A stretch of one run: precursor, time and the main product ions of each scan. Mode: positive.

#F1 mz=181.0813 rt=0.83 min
MZ = [97.103, 123.037, 129.101, 133.953, 136.973, 140.945, 156.999, 159.976, 163.069, 181.081]
intensity = [17, 24, 5, 14, 10, 12, 8, 27, 13, 100]

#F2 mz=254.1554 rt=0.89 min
MZ = [95.054, 95.083, 97.103, 115.075, 141.166, 151.116, 163.076, 168.051, 184.021, 192.105, 194.119, 195.114, 196.117, 207.101, 217.082, 219.207, 237.130, 238.107, 239.193]
intensity = [4, 5, 4, 7, 3, 4, 6, 4, 7, 5, 4, 100, 5, 3, 8, 5, 19, 7, 5]

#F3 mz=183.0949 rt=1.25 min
MZ = [86.094, 87.053, 108.978, 110.067, 111.083, 111.100, 114.885, 116.078, 123.083, 125.053, 136.974, 138.070, 138.969, 147.967, 159.964, 164.924, 164.973, 165.095, 177.972]
intensity = [34, 8, 35, 25, 36, 19, 9, 20, 11, 47, 100, 30, 12, 30, 84, 19, 36, 53, 33]

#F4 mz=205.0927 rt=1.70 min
MZ = [144.081, 146.061, 159.091, 170.059, 188.071, 189.076]
intensity = [3, 9, 4, 2, 100, 13]

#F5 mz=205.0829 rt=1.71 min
MZ = [146.060, 159.094, 170.060, 188.071, 189.074]
intensity = [10, 4, 3, 100, 11]

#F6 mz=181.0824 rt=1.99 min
MZ = [81.115, 105.031, 105.115, 113.959, 129.979, 135.854, 141.941, 157.969, 159.966, 165.091, 181.083]
intensity = [2, 7, 2, 6, 3, 2, 4, 7, 16, 4, 100]

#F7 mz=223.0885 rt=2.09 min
MZ = [105.067, 129.098, 131.973, 143.080, 162.123, 178.113, 183.098, 205.083]
intensity = [92, 79, 65, 24, 67, 100, 53, 71]

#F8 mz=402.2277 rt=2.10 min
MZ = [116.080, 133.057, 134.004, 151.980, 170.054, 171.113, 172.119, 189.054, 197.086, 215.105, 216.046, 221.068, 223.098, 223.131, 229.104, 232.133, 234.117, 241.112, 254.902, 261.067, 270.180, 271.189, 286.185, 289.153, 301.075, 304.798, 307.088, 359.058, 383.061, 383.088, 384.221, 400.179, 402.232]
intensity = [15, 27, 9, 11, 18, 49, 11, 9, 15, 21, 4, 8, 12, 11, 11, 60, 11, 10, 8, 12, 37, 9, 8, 9, 5, 7, 5, 12, 9, 11, 13, 8, 100]

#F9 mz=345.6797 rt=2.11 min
MZ = [84.081, 86.076, 125.057, 153.053, 170.058, 173.126, 174.134, 185.081, 186.078, 187.144, 197.022, 197.109, 197.137, 201.123, 202.043, 215.125, 229.119, 233.089, 234.155, 239.057, 243.046, 244.134, 253.064, 255.133, 256.124, 259.094, 262.137, 280.769, 282.103, 316.145, 318.119, 344.174]
intensity = [8, 19, 12, 28, 5, 26, 10, 100, 27, 25, 10, 11, 8, 12, 10, 11, 7, 17, 10, 14, 9, 9, 7, 7, 4, 12, 5, 4, 9, 9, 4, 8]

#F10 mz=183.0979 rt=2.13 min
MZ = [93.070, 95.078, 97.065, 98.069, 99.043, 111.080, 119.084, 123.047, 123.084, 125.058, 126.058, 131.974, 137.067, 137.096, 141.092, 141.957, 155.065, 155.106, 159.973, 161.965, 165.050, 165.093, 165.167, 166.100, 167.064, 183.102]
intensity = [12, 2, 8, 4, 6, 4, 3, 4, 9, 10, 4, 3, 3, 4, 4, 4, 8, 6, 4, 3, 4, 23, 2, 4, 4, 100]

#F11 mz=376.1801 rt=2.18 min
MZ = [88.042, 116.071, 148.057, 149.058, 157.138, 166.085, 171.101, 176.138, 181.080, 182.093, 197.126, 200.185, 219.079, 223.103, 227.104, 227.187, 229.151, 233.130, 234.097, 234.137, 242.151, 251.117, 256.136, 261.125, 262.119, 263.135, 266.878, 279.137, 281.048, 287.069, 309.079, 330.108, 331.117, 361.207, 368.021, 376.184]
intensity = [6, 26, 9, 14, 12, 7, 6, 9, 8, 7, 8, 10, 9, 7, 9, 11, 8, 30, 8, 9, 8, 13, 3, 77, 11, 15, 2, 6, 8, 10, 7, 6, 7, 3, 8, 100]

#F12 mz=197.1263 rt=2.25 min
MZ = [97.064, 106.972, 132.894, 133.059, 141.054, 169.125, 170.138, 179.106, 180.167, 181.087, 181.118, 194.191]
intensity = [38, 36, 11, 14, 25, 77, 20, 57, 39, 100, 28, 11]

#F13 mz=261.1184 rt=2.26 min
MZ = [95.079, 98.039, 98.059, 99.077, 101.053, 115.078, 119.052, 129.053, 129.100, 135.949, 136.076, 151.070, 155.079, 161.016, 169.118, 170.074, 181.071, 182.123, 185.130, 187.091, 198.101, 204.076, 207.106, 209.119, 225.142, 233.111, 243.119, 245.066, 245.105, 247.279, 259.031, 259.058, 259.153]
intensity = [6, 30, 14, 22, 31, 12, 22, 23, 22, 5, 100, 17, 85, 17, 20, 13, 9, 23, 23, 13, 17, 28, 18, 15, 26, 16, 37, 19, 13, 7, 8, 14, 21]

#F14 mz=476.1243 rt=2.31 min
MZ = [118.087, 120.046, 124.088, 130.050, 170.057, 175.092, 177.035, 179.041, 185.082, 196.068, 197.057, 197.088, 201.016, 209.080, 213.107, 223.101, 229.151, 231.035, 245.134, 249.090, 251.090, 263.118, 278.104, 281.102, 288.191, 299.107, 340.023, 340.168, 347.096, 364.141, 389.035, 401.102, 413.094, 461.131, 474.251, 474.296]
intensity = [39, 25, 25, 92, 58, 36, 37, 26, 97, 28, 34, 68, 100, 47, 31, 37, 97, 33, 29, 65, 26, 25, 36, 28, 26, 43, 26, 25, 84, 30, 36, 68, 38, 31, 27, 41]

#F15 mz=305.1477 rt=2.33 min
MZ = [92.078, 132.098, 137.059, 138.064, 173.023, 176.081, 185.095, 186.063, 203.108, 228.067, 231.106, 242.747, 244.130, 245.140, 247.072, 251.143, 263.157, 271.112, 287.172, 295.132]
intensity = [11, 30, 100, 53, 36, 18, 35, 22, 40, 25, 61, 11, 22, 15, 26, 28, 19, 30, 33, 22]

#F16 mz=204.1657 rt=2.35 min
MZ = [90.066, 97.070, 112.089, 120.060, 123.079, 127.076, 141.094, 144.080, 157.046, 158.128, 167.065, 169.081, 183.100, 185.078, 185.118, 187.092]
intensity = [4, 23, 100, 28, 12, 23, 23, 11, 12, 47, 21, 26, 17, 9, 19, 17]

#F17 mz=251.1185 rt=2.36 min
MZ = [95.086, 150.075, 174.133, 175.073, 179.083, 206.112, 217.106, 218.109, 245.111]
intensity = [64, 81, 61, 98, 71, 75, 100, 64, 90]

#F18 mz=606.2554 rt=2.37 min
MZ = [181.109, 199.072, 203.103, 217.080, 227.144, 231.101, 238.081, 244.130, 245.069, 254.003, 257.138, 258.098, 261.149, 268.158, 274.136, 282.105, 283.140, 288.192, 298.177, 299.165, 328.103, 341.155, 343.108, 346.124, 347.108, 356.072, 360.191, 379.246, 389.167, 390.175, 422.148, 429.175, 570.268, 603.276, 604.313, 606.263]
intensity = [11, 11, 20, 49, 14, 15, 12, 29, 25, 10, 11, 11, 10, 11, 12, 11, 11, 11, 11, 11, 11, 10, 10, 23, 11, 11, 10, 11, 13, 10, 11, 12, 17, 10, 45, 100]

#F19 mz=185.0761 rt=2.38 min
MZ = [86.089, 114.962, 153.043, 154.061, 167.081]
intensity = [31, 84, 45, 100, 20]

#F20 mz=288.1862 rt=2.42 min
MZ = [86.096, 87.101, 88.040, 116.068, 118.064, 118.085, 129.105, 131.066, 143.126, 157.050, 157.097, 171.113, 172.115, 175.107, 176.109, 182.056, 183.136, 185.070, 190.082, 193.088, 197.127, 209.120, 225.134, 225.158, 227.113, 230.109, 231.178, 235.130, 243.065, 243.175, 244.181, 260.131, 260.194, 268.061, 270.186, 271.190]
intensity = [81, 5, 5, 3, 2, 10, 10, 3, 3, 3, 7, 100, 12, 79, 5, 4, 3, 4, 3, 2, 2, 3, 3, 4, 3, 5, 3, 2, 3, 5, 4, 3, 3, 2, 6, 4]

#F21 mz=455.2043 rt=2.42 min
MZ = [143.122, 169.133, 173.124, 186.096, 195.080, 215.139, 216.140, 217.145, 226.091, 239.058, 239.093, 239.126, 241.079, 249.062, 251.127, 255.121, 257.075, 267.116, 268.169, 281.127, 283.048, 331.110, 331.134, 331.954, 338.107, 338.139, 377.193, 392.184, 409.238, 437.213, 455.210]
intensity = [3, 4, 2, 2, 6, 100, 12, 2, 2, 2, 5, 3, 5, 2, 4, 2, 3, 4, 4, 4, 3, 2, 2, 3, 2, 4, 3, 2, 3, 2, 28]

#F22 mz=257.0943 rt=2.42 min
MZ = [91.056, 99.042, 137.059, 153.128, 167.139, 171.104, 185.082, 187.111, 193.082, 199.094, 203.177, 220.137, 221.062, 238.185, 240.166, 242.187, 255.123, 255.159]
intensity = [62, 49, 100, 45, 53, 35, 70, 46, 13, 100, 53, 87, 82, 20, 52, 34, 51, 69]

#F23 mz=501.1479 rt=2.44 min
MZ = [97.034, 98.977, 133.048, 184.083, 185.079, 201.120, 207.069, 213.130, 219.064, 221.079, 227.099, 236.122, 241.109, 241.147, 251.086, 251.114, 255.075, 257.094, 257.135, 259.104, 267.121, 267.165, 268.162, 281.098, 283.151, 284.160, 285.163, 286.074, 286.131, 299.164, 300.158, 315.181, 354.162, 405.227, 480.147, 499.259]
intensity = [38, 37, 22, 28, 100, 25, 25, 23, 41, 27, 27, 25, 24, 37, 32, 26, 23, 68, 25, 23, 88, 32, 27, 25, 22, 30, 31, 30, 30, 26, 27, 26, 35, 25, 34, 23]

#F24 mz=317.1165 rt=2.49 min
MZ = [117.089, 133.051, 148.059, 167.069, 170.052, 178.062, 181.088, 182.056, 183.069, 184.077, 185.080, 191.032, 194.056, 195.097, 197.080, 198.083, 203.066, 208.078, 209.080, 210.084, 219.100, 227.090, 228.092, 235.100, 236.096, 251.086, 253.107, 263.093, 263.145, 264.093, 281.102, 281.137, 282.109, 283.156, 299.116, 315.203]
intensity = [5, 7, 6, 21, 6, 8, 5, 21, 7, 6, 12, 6, 27, 8, 48, 9, 5, 5, 100, 6, 7, 23, 6, 9, 6, 18, 7, 26, 6, 11, 59, 8, 10, 11, 13, 6]

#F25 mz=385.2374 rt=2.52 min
MZ = [101.072, 110.074, 123.118, 125.105, 132.105, 155.081, 159.097, 175.088, 175.148, 215.138, 216.137, 217.147, 268.144, 268.166, 269.156, 270.179, 272.160, 273.165, 274.162, 284.171, 286.174, 296.158, 327.206, 339.243, 367.206, 367.229, 383.172, 383.212, 385.243]
intensity = [2, 4, 4, 2, 2, 3, 2, 2, 2, 100, 6, 2, 2, 7, 3, 4, 30, 4, 3, 2, 3, 2, 3, 2, 3, 4, 3, 2, 97]

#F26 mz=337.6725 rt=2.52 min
MZ = [101.068, 102.051, 137.079, 143.118, 144.121, 145.127, 147.001, 147.079, 149.078, 155.968, 168.072, 171.086, 171.111, 172.122, 187.077, 198.134, 221.006, 226.126, 227.105, 231.093, 233.131, 233.174, 234.128, 236.123, 244.126, 245.105, 245.131, 246.128, 256.129, 261.126, 268.165, 271.139, 277.119, 289.094, 319.167, 320.113]
intensity = [8, 8, 6, 76, 14, 5, 5, 11, 5, 7, 5, 8, 64, 11, 5, 6, 5, 6, 6, 6, 11, 5, 12, 7, 100, 14, 33, 5, 6, 12, 5, 5, 5, 5, 6, 5]

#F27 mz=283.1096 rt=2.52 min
MZ = [83.083, 102.057, 113.088, 146.107, 159.079, 163.148, 164.018, 175.113, 178.165, 205.072, 205.121, 209.120, 210.096, 210.845, 223.167, 225.113, 229.112, 231.138, 237.102, 239.147, 243.063, 245.157, 247.137, 248.131, 251.141, 252.968, 263.129, 265.141, 265.180, 267.127, 267.159, 281.109, 281.140]
intensity = [30, 28, 38, 48, 25, 20, 29, 21, 18, 40, 25, 32, 14, 24, 10, 20, 24, 21, 19, 34, 18, 23, 19, 21, 28, 14, 22, 26, 20, 23, 32, 48, 100]

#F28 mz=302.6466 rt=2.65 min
MZ = [84.044, 102.053, 116.069, 121.028, 136.075, 160.080, 162.103, 169.057, 169.085, 169.134, 172.104, 181.124, 182.100, 188.114, 195.104, 197.126, 198.127, 205.121, 218.112, 227.103, 233.131, 234.138, 239.140, 245.119, 249.147, 251.121, 258.133, 261.126, 262.119, 267.117, 275.079, 278.046, 284.160, 285.124, 293.099, 301.128]
intensity = [13, 14, 100, 10, 20, 8, 8, 17, 8, 25, 9, 13, 10, 9, 16, 23, 8, 10, 11, 15, 34, 10, 13, 21, 8, 11, 12, 31, 8, 8, 18, 11, 9, 22, 9, 22]

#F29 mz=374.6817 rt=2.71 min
MZ = [102.054, 104.051, 122.052, 129.103, 130.087, 147.113, 167.080, 168.084, 169.085, 185.037, 185.090, 186.090, 193.082, 199.122, 209.128, 215.083, 217.132, 226.155, 227.143, 233.092, 234.094, 243.052, 243.078, 244.164, 245.095, 245.131, 245.167, 246.139, 246.171, 261.092, 263.141, 312.133, 340.135, 341.132, 342.130, 365.681]
intensity = [5, 3, 3, 4, 3, 6, 62, 9, 2, 2, 16, 5, 3, 2, 2, 25, 33, 6, 3, 47, 3, 2, 21, 100, 4, 5, 15, 5, 3, 21, 2, 3, 9, 3, 3, 4]

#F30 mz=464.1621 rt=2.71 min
MZ = [100.056, 115.038, 153.128, 167.077, 181.053, 186.097, 189.037, 189.062, 193.082, 199.100, 208.099, 214.092, 233.040, 243.073, 252.137, 255.129, 263.122, 265.096, 265.152, 266.154, 267.165, 275.118, 276.133, 291.092, 299.108, 305.147, 309.090, 317.117, 318.131, 331.091, 335.133, 337.082, 354.168, 388.916, 389.133, 446.201]
intensity = [22, 21, 17, 25, 18, 16, 21, 39, 16, 18, 17, 60, 15, 16, 20, 18, 17, 62, 60, 33, 16, 17, 17, 16, 17, 16, 16, 76, 20, 22, 100, 18, 18, 17, 47, 16]

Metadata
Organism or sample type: Mus musculus
MS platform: maXis
Preparation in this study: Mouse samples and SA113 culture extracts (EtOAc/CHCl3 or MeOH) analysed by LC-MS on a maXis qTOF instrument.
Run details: group: G2
Study: Staphylococcus aureus SA113 - Mice atopic dermatitis experiments
